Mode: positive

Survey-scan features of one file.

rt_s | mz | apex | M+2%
914 | 569.578 | 2.5e1 | -
914 | 649.609 | 2.2e1 | -
914 | 103.958 | 2.2e1 | -
914 | 671.603 | 9.1e0 | -
914 | 551.516 | 3.3e1 | -
914 | 241.888 | 3.2e1 | -
914 | 635.620 | 3.0e1 | -
914 | 101.962 | 2.3e1 | -
914 | 113.513 | 1.6e1 | -
915 | 157.084 | 5.0e1 | -
915 | 518.461 | 4.3e1 | -
915 | 453.777 | 3.2e1 | -
915 | 454.433 | 2.6e1 | -
915 | 704.686 | 1.9e1 | -
915 | 274.899 | 1.6e1 | -
915 | 125.968 | 1.4e1 | -
915 | 526.525 | 5.8e1 | -
915 | 592.563 | 5.6e1 | -
915 | 520.472 | 5.4e1 | -
915 | 468.446 | 3.1e1 | -
915 | 509.486 | 3.1e1 | -
915 | 504.444 | 2.5e1 | -
916 | 576.536 | 6.3e1 | -
916 | 496.481 | 6.0e1 | -
916 | 620.605 | 5.3e1 | -
916 | 494.467 | 5.0e1 | -
916 | 560.514 | 4.9e1 | -
916 | 284.904 | 3.1e1 | -
916 | 638.651 | 3.1e1 | -
916 | 591.555 | 3.2e1 | -
916 | 670.623 | 2.4e1 | -
916 | 702.683 | 2.0e1 | -
917 | 592.571 | 5.7e1 | -
917 | 634.615 | 5.2e1 | -
917 | 610.601 | 4.7e1 | -
917 | 537.516 | 4.1e1 | -
917 | 138.974 | 4.0e1 | -
917 | 589.231 | 2.7e1 | -
917 | 103.956 | 2.7e1 | -
917 | 478.426 | 2.4e1 | -
917 | 570.493 | 2.4e1 | -
917 | 528.545 | 2.2e1 | -
917 | 619.601 | 2.2e1 | -
917 | 246.873 | 1.4e1 | -
917 | 667.676 | 1.1e1 | -
917 | 471.322 | 6.3e1 | -
917 | 554.547 | 5.6e1 | -
917 | 165.989 | 5.3e1 | -
917 | 101.505 | 4.5e1 | -
917 | 528.537 | 3.0e1 | -
917 | 494.803 | 2.8e1 | -
917 | 541.537 | 2.6e1 | -
918 | 588.535 | 4.9e1 | -
918 | 114.013 | 3.3e1 | -
918 | 569.566 | 2.6e1 | -
918 | 652.658 | 2.4e1 | -
918 | 458.466 | 1.2e1 | -
918 | 596.598 | 5.3e1 | -
918 | 427.294 | 4.8e1 | -
918 | 684.623 | 2.1e1 | -
919 | 606.578 | 5.3e1 | -
919 | 618.584 | 5.1e1 | -
919 | 511.489 | 3.4e1 | -
919 | 453.777 | 3.2e1 | -
919 | 542.558 | 2.6e1 | -
919 | 613.561 | 2.2e1 | -
919 | 467.422 | 1.3e1 | -
919 | 580.564 | 6.0e1 | -
919 | 117.960 | 2.4e1 | -
920 | 559.120 | 5.1e1 | -
920 | 586.524 | 3.9e1 | -
920 | 492.438 | 3.8e1 | -
920 | 178.991 | 1.4e1 | -
920 | 479.428 | 1.3e1 | -
920 | 558.487 | 3.5e1 | -
920 | 600.542 | 3.2e1 | -
920 | 541.529 | 2.9e1 | -
920 | 156.987 | 2.1e1 | -
921 | 624.612 | 5.2e1 | -
921 | 453.771 | 2.3e1 | -
921 | 561.113 | 1.9e1 | -
921 | 657.588 | 1.6e1 | -
921 | 634.625 | 5.4e1 | -
921 | 165.984 | 4.3e1 | -
921 | 549.505 | 3.7e1 | -
921 | 561.505 | 3.5e1 | -
921 | 619.593 | 3.1e1 | -
921 | 113.962 | 3.1e1 | -
921 | 617.564 | 2.8e1 | -
921 | 547.491 | 2.6e1 | -
921 | 101.963 | 2.4e1 | -
921 | 124.965 | 2.1e1 | -
922 | 568.565 | 5.4e1 | -
922 | 630.583 | 4.2e1 | -
922 | 633.596 | 3.2e1 | -
922 | 591.561 | 2.9e1 | -
922 | 688.652 | 2.7e1 | -
922 | 666.663 | 2.6e1 | -
922 | 113.966 | 2.5e1 | -
922 | 241.877 | 2.1e1 | -
922 | 698.642 | 1.9e1 | -
922 | 505.241 | 1.7e1 | -
922 | 658.615 | 3.4e1 | -
922 | 651.644 | 2.7e1 | -
922 | 527.520 | 2.5e1 | -
922 | 515.528 | 1.2e1 | -
923 | 645.608 | 3.1e1 | -
923 | 687.648 | 1.5e1 | -
923 | 113.515 | 1.2e1 | -
923 | 485.489 | 1.1e1 | -
923 | 532.485 | 4.5e1 | -
923 | 518.469 | 3.4e1 | -
923 | 621.611 | 2.9e1 | -
923 | 678.672 | 2.5e1 | -
923 | 147.950 | 1.1e1 | -
924 | 551.531 | 3.9e1 | -
924 | 525.508 | 3.9e1 | -
924 | 672.620 | 2.7e1 | -
924 | 661.627 | 2.4e1 | -
924 | 158.958 | 2.3e1 | -
924 | 516.444 | 2.0e1 | -
924 | 573.503 | 2.0e1 | -
924 | 626.542 | 1.7e1 | -
924 | 440.412 | 1.6e1 | -
924 | 571.474 | 1.5e1 | -
924 | 632.587 | 4.9e1 | -
924 | 586.529 | 4.1e1 | -
924 | 628.567 | 3.1e1 | -
924 | 470.452 | 2.9e1 | -
924 | 603.551 | 2.9e1 | -
924 | 556.562 | 2.4e1 | -
924 | 654.691 | 1.1e1 | -
925 | 622.623 | 6.2e1 | -
925 | 494.459 | 6.2e1 | -
925 | 600.535 | 5.5e1 | -
925 | 638.633 | 4.6e1 | -
925 | 565.538 | 4.2e1 | -
925 | 577.541 | 3.8e1 | -
925 | 664.655 | 3.3e1 | -
925 | 575.518 | 3.2e1 | -
925 | 245.875 | 2.7e1 | -
925 | 609.601 | 2.6e1 | -
925 | 587.516 | 2.6e1 | -
925 | 588.549 | 6.4e1 | -
925 | 539.527 | 4.9e1 | -
925 | 482.460 | 3.8e1 | -
925 | 640.579 | 2.9e1 | -
925 | 612.544 | 2.8e1 | -
925 | 456.449 | 2.8e1 | -
925 | 700.663 | 2.2e1 | -
925 | 313.902 | 1.9e1 | -
925 | 490.435 | 1.9e1 | -
925 | 675.665 | 1.7e1 | -
926 | 646.618 | 5.1e1 | -
926 | 563.523 | 4.4e1 | -
926 | 572.505 | 4.2e1 | -
926 | 644.613 | 3.2e1 | -
926 | 515.356 | 3.1e1 | -
926 | 453.785 | 2.9e1 | -
926 | 606.574 | 6.2e1 | -
926 | 142.989 | 4.9e1 | -
926 | 110.018 | 3.6e1 | -
926 | 690.670 | 3.1e1 | -
926 | 513.513 | 2.7e1 | -
926 | 531.449 | 2.4e1 | -
927 | 618.593 | 6.0e1 | -
927 | 498.493 | 4.7e1 | -
927 | 525.516 | 4.1e1 | -
927 | 143.068 | 3.3e1 | -
927 | 470.459 | 2.9e1 | -
927 | 490.424 | 1.7e1 | -
927 | 602.552 | 6.0e1 | -
927 | 565.549 | 4.3e1 | -
927 | 537.518 | 4.1e1 | -
927 | 103.958 | 2.4e1 | -
927 | 629.586 | 2.3e1 | -
927 | 500.507 | 2.2e1 | -
927 | 671.591 | 1.8e1 | -
927 | 167.988 | 1.3e1 | -
928 | 660.626 | 5.1e1 | -
928 | 532.477 | 4.6e1 | -
928 | 658.621 | 4.4e1 | -
928 | 589.541 | 3.6e1 | -
928 | 591.543 | 3.2e1 | -
928 | 605.567 | 2.8e1 | -
928 | 514.516 | 2.7e1 | -
928 | 527.526 | 2.7e1 | -
928 | 167.981 | 1.5e1 | -
928 | 493.442 | 1.4e1 | -
928 | 512.509 | 5.7e1 | -
928 | 652.667 | 4.4e1 | -
928 | 624.639 | 4.1e1 | -
928 | 665.657 | 3.3e1 | -
928 | 100.959 | 2.6e1 | -
928 | 547.493 | 2.5e1 | -
928 | 519.454 | 2.2e1 | -
928 | 718.684 | 1.7e1 | -
928 | 542.443 | 1.3e1 | -
928 | 709.622 | 9.1e0 | -
929 | 668.591 | 1.4e1 | -
929 | 506.463 | 5.2e1 | -
929 | 561.505 | 3.3e1 | -
929 | 702.660 | 2.6e1 | -
929 | 639.673 | 2.3e1 | -
929 | 103.955 | 1.9e1 | -
929 | 170.093 | 9.8e0 | -
930 | 676.652 | 3.9e1 | -
930 | 484.477 | 3.8e1 | -
930 | 158.964 | 2.6e1 | -
930 | 675.414 | 1.5e1 | -
930 | 571.561 | 1.3e1 | -
931 | 644.594 | 4.4e1 | -
931 | 383.269 | 3.9e1 | -
931 | 453.775 | 2.2e1 | -
931 | 117.957 | 2.0e1 | -
931 | 679.657 | 1.6e1 | -
931 | 138.976 | 3.7e1 | -
931 | 633.606 | 3.6e1 | -
931 | 635.634 | 3.3e1 | -
931 | 684.615 | 2.8e1 | -
931 | 677.673 | 2.2e1 | -
932 | 100.009 | 5.1e1 | -
932 | 579.556 | 4.7e1 | -
932 | 662.646 | 4.7e1 | -
932 | 664.658 | 4.2e1 | -
932 | 492.440 | 3.4e1 | -
932 | 637.634 | 3.4e1 | -
932 | 500.501 | 2.1e1 | -
932 | 671.619 | 1.9e1 | -
932 | 137.966 | 1.7e1 | -
932 | 302.903 | 1.0e1 | -
932 | 223.984 | 5.8e1 | -
932 | 243.883 | 5.6e1 | -
932 | 553.546 | 5.3e1 | -
932 | 617.563 | 3.2e1 | -
932 | 642.593 | 3.1e1 | -
932 | 573.509 | 2.4e1 | -
932 | 778.528 | 2.3e1 | -
932 | 113.959 | 1.6e1 | -
933 | 648.632 | 6.0e1 | -
933 | 555.558 | 3.7e1 | -
933 | 456.442 | 2.3e1 | -
933 | 582.580 | 6.0e1 | -
933 | 498.488 | 4.9e1 | -
933 | 658.611 | 4.3e1 | -
933 | 484.484 | 3.6e1 | -
933 | 660.617 | 3.5e1 | -
933 | 100.954 | 2.7e1 | -
933 | 140.955 | 2.0e1 | -
934 | 622.614 | 6.2e1 | -
934 | 623.620 | 4.2e1 | -
934 | 542.550 | 3.4e1 | -
934 | 663.646 | 2.9e1 | -
934 | 584.491 | 2.1e1 | -
934 | 313.895 | 1.6e1 | -
934 | 624.631 | 5.2e1 | -
934 | 614.552 | 4.6e1 | -
934 | 572.502 | 4.2e1 | -
934 | 525.507 | 4.2e1 | -
934 | 672.632 | 3.8e1 | -
934 | 146.980 | 3.7e1 | -
934 | 702.691 | 2.7e1 | -
934 | 224.988 | 1.5e1 | -
934 | 183.965 | 1.5e1 | -
934 | 543.543 | 1.5e1 | -
935 | 520.480 | 5.6e1 | -
935 | 628.574 | 5.3e1 | -
935 | 581.570 | 3.7e1 | -
935 | 113.964 | 1.7e1 | -
935 | 506.454 | 4.4e1 | -
935 | 794.566 | 3.4e1 | -
935 | 528.536 | 2.7e1 | -
935 | 478.435 | 2.2e1 | -
936 | 142.988 | 3.6e1 | -
936 | 569.571 | 3.5e1 | -
936 | 656.598 | 3.0e1 | -
936 | 100.960 | 1.9e1 | -
936 | 728.715 | 1.3e1 | -
936 | 507.260 | 1.3e1 | -
936 | 105.955 | 1.2e1 | -
936 | 145.953 | 5.2e1 | -
936 | 537.515 | 4.1e1 | -
936 | 605.570 | 4.0e1 | -
936 | 678.669 | 3.2e1 | -
936 | 645.609 | 2.2e1 | -
936 | 665.652 | 2.0e1 | -
936 | 137.960 | 1.4e1 | -
937 | 512.505 | 6.5e1 | -
937 | 632.603 | 6.2e1 | -
937 | 574.520 | 6.1e1 | -
937 | 541.545 | 4.1e1 | -
937 | 663.658 | 3.3e1 | -
937 | 138.976 | 3.1e1 | -
937 | 547.510 | 3.0e1 | -
937 | 649.633 | 3.0e1 | -
937 | 533.466 | 2.7e1 | -
937 | 466.427 | 2.5e1 | -
937 | 457.323 | 1.6e1 | -
937 | 616.565 | 6.3e1 | -
937 | 610.608 | 6.1e1 | -
937 | 546.489 | 6.1e1 | -
937 | 558.501 | 3.7e1 | -
937 | 481.452 | 1.6e1 | -
938 | 494.457 | 4.3e1 | -
938 | 637.633 | 3.6e1 | -
938 | 617.413 | 3.3e1 | -
938 | 675.645 | 2.4e1 | -
938 | 103.957 | 2.3e1 | -
938 | 449.348 | 1.0e1 | -
938 | 511.493 | 3.3e1 | -
938 | 663.645 | 3.0e1 | -
938 | 492.449 | 2.8e1 | -
938 | 499.496 | 2.5e1 | -
938 | 657.604 | 2.3e1 | -
938 | 422.311 | 2.1e1 | -
938 | 162.903 | 1.3e1 | -
939 | 660.634 | 4.6e1 | -
939 | 703.648 | 1.7e1 | -
939 | 754.675 | 1.3e1 | -
940 | 646.612 | 5.6e1 | -
940 | 496.470 | 5.0e1 | -
940 | 498.498 | 4.7e1 | -
940 | 595.590 | 4.3e1 | -
940 | 686.645 | 3.3e1 | -
940 | 633.594 | 3.1e1 | -
940 | 672.616 | 3.0e1 | -
940 | 497.490 | 2.0e1 | -
940 | 539.524 | 5.1e1 | -
940 | 186.974 | 5.0e1 | -
940 | 652.666 | 3.6e1 | -
940 | 480.446 | 3.2e1 | -
940 | 521.473 | 2.6e1 | -
940 | 687.639 | 1.8e1 | -
940 | 701.699 | 1.8e1 | -
940 | 113.965 | 1.4e1 | -
941 | 523.502 | 3.9e1 | -
941 | 685.629 | 1.7e1 | -
941 | 542.444 | 1.3e1 | -
941 | 589.529 | 3.6e1 | -
941 | 651.649 | 2.9e1 | -
941 | 226.945 | 2.7e1 | -
941 | 471.458 | 1.5e1 | -
941 | 249.915 | 1.1e1 | -
942 | 581.565 | 4.2e1 | -
942 | 623.622 | 3.8e1 | -
942 | 670.619 | 2.7e1 | -
942 | 103.955 | 2.6e1 | -
942 | 497.482 | 2.0e1 | -
942 | 117.956 | 1.8e1 | -
942 | 490.428 | 1.7e1 | -
942 | 965.588 | 1.4e1 | -
942 | 581.576 | 5.5e1 | -
942 | 563.519 | 4.9e1 | -
942 | 628.564 | 4.3e1 | -
942 | 658.615 | 4.1e1 | -
942 | 603.561 | 3.6e1 | -
942 | 484.474 | 3.3e1 | -
942 | 138.977 | 2.8e1 | -
942 | 306.889 | 1.8e1 | -
942 | 519.462 | 1.6e1 | -
943 | 642.570 | 4.7e1 | -
943 | 702.679 | 3.0e1 | -
943 | 527.529 | 2.5e1 | -
943 | 114.015 | 2.0e1 | -
943 | 516.427 | 1.7e1 | -
943 | 444.454 | 1.0e1 | -
943 | 577.541 | 5.5e1 | -
943 | 573.499 | 2.9e1 | -
943 | 730.693 | 1.9e1 | -
943 | 102.088 | 1.3e1 | -
944 | 650.640 | 5.7e1 | -
944 | 186.979 | 4.5e1 | -
944 | 688.661 | 3.4e1 | -
944 | 528.537 | 3.2e1 | -
944 | 143.065 | 3.2e1 | -
944 | 137.961 | 1.4e1 | -
944 | 546.482 | 5.8e1 | -
944 | 676.660 | 5.5e1 | -
944 | 157.077 | 5.2e1 | -
944 | 652.645 | 4.9e1 | -
944 | 586.523 | 4.5e1 | -
944 | 506.464 | 3.8e1 | -
944 | 470.459 | 2.8e1 | -
944 | 584.514 | 2.3e1 | -
944 | 707.670 | 2.0e1 | -
944 | 341.915 | 1.3e1 | -
944 | 726.664 | 1.1e1 | -
945 | 565.538 | 5.7e1 | -
945 | 638.640 | 5.1e1 | -
945 | 589.541 | 4.3e1 | -
945 | 649.637 | 4.2e1 | -
945 | 963.572 | 4.1e1 | -
945 | 556.556 | 3.8e1 | -
945 | 547.498 | 3.4e1 | -
945 | 530.456 | 2.9e1 | -
945 | 653.637 | 2.2e1 | -
945 | 668.579 | 2.0e1 | -
945 | 145.953 | 4.3e1 | -
945 | 694.702 | 2.2e1 | -
945 | 657.597 | 2.0e1 | -
